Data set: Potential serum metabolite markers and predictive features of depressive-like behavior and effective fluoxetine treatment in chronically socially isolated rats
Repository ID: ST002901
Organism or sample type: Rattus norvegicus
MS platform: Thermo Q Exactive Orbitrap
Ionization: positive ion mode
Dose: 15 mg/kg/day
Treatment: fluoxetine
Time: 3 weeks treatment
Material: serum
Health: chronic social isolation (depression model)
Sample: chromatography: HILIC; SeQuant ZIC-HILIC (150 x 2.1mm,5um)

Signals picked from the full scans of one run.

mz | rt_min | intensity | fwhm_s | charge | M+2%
84.0572 | 0.17 | 4.2e5 | 24 | - | -
83.0529 | 0.17 | 5.7e4 | 21 | - | -
67.0417 | 0.23 | 1.4e5 | 31 | - | -
118.0860 | 0.29 | 7.0e5 | 25 | - | -
108.0680 | 0.29 | 3.4e5 | 25 | - | -
83.0400 | 0.34 | 4.1e4 | 18 | - | -
104.1068 | 0.41 | 6.1e5 | 21 | - | -
83.0807 | 0.41 | 4.4e4 | 39 | - | -
83.0542 | 0.52 | 7.3e4 | 25 | - | -
104.1068 | 0.64 | 7.4e5 | 21 | - | -
67.0417 | 0.64 | 1.2e5 | 14 | - | -
183.1013 | 0.76 | 9.1e5 | 21 | - | -
124.0886 | 0.76 | 1.9e4 | 25 | - | -
447.3819 | 0.87 | 1.1e6 | 10 | - | -
706.6103 | 0.87 | 1.0e6 | 13 | 1 | -
722.6051 | 0.87 | 9.5e5 | 17 | - | -
896.7677 | 0.87 | 1.7e5 | 24 | - | -
599.5024 | 0.87 | 1.5e5 | 17 | - | -
671.5733 | 0.93 | 1.5e6 | 10 | 1 | -
445.3661 | 0.93 | 8.6e5 | 10 | - | -
335.2205 | 0.93 | 8.5e5 | 10 | - | -
295.2258 | 0.93 | 6.1e5 | 20 | - | -
119.0853 | 0.93 | 5.9e5 | 13 | - | -
117.0696 | 0.93 | 5.4e5 | 13 | - | -
131.0852 | 0.93 | 4.9e5 | 10 | - | -
135.1165 | 0.93 | 4.6e5 | 10 | - | -
147.1165 | 0.93 | 4.6e5 | 10 | - | -
333.2048 | 0.93 | 4.4e5 | 10 | - | -
299.1996 | 0.93 | 4.3e5 | 17 | - | -
165.0907 | 0.93 | 3.8e5 | 13 | - | -
123.1165 | 0.93 | 3.7e5 | 10 | - | -
351.2153 | 0.93 | 3.6e5 | 10 | - | -
121.1009 | 0.93 | 3.4e5 | 13 | - | -
115.0540 | 0.93 | 3.4e5 | 20 | - | -
193.1582 | 0.93 | 3.3e5 | 17 | - | -
105.0697 | 0.93 | 3.2e5 | 10 | - | -
133.1009 | 0.93 | 3.2e5 | 13 | - | -
152.0702 | 0.93 | 3.2e5 | 17 | - | -
109.1009 | 0.93 | 3.1e5 | 17 | - | -
149.1321 | 0.93 | 3.0e5 | 10 | - | -
